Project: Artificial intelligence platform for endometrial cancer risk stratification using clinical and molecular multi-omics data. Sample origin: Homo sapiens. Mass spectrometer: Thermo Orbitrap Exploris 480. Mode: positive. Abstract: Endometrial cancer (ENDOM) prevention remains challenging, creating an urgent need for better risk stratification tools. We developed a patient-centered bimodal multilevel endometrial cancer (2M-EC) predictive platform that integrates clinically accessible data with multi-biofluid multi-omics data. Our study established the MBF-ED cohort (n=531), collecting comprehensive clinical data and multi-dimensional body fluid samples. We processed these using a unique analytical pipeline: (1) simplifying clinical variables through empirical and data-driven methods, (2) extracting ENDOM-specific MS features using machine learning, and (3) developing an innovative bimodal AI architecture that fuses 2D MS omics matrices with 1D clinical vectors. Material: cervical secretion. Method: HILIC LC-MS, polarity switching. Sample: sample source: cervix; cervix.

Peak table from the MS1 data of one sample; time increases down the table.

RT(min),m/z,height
1.10,681.494,2.8e6
1.10,563.069,2.7e6
1.10,124.087,1.5e6
1.10,81.045,1.3e6
1.10,393.209,8.5e5
1.10,631.187,8.3e5
1.11,371.227,2.5e6
1.11,214.253,1.3e6
1.11,137.071,7.1e5
1.12,247.094,1.0e6
1.12,206.139,8.6e5
1.13,290.284,8.9e5
1.13,278.248,6.9e5
1.13,254.248,6.7e5
1.14,401.283,9.8e5
1.14,321.131,8.1e5
1.15,577.744,1.9e6
1.15,667.980,1.1e6
1.15,553.725,9.2e5
1.15,554.394,5.7e5
1.15,664.427,3.3e5
1.16,703.507,2.6e6
1.16,244.264,2.4e6
1.16,153.066,2.1e6
1.16,288.253,1.1e6
1.16,821.570,9.0e5
1.16,112.896,6.9e5
1.16,312.253,4.3e5
1.16,96.081,3.5e5
1.16,137.046,2.8e5
1.16,110.060,2.6e5
1.17,110.071,9.4e5
1.17,95.086,5.8e5
1.17,275.201,5.1e5
1.17,229.182,3.9e5
1.17,197.960,3.4e5
1.17,280.212,2.7e5
1.17,426.952,2.7e5
1.18,86.060,3.4e6
1.18,857.599,1.1e6
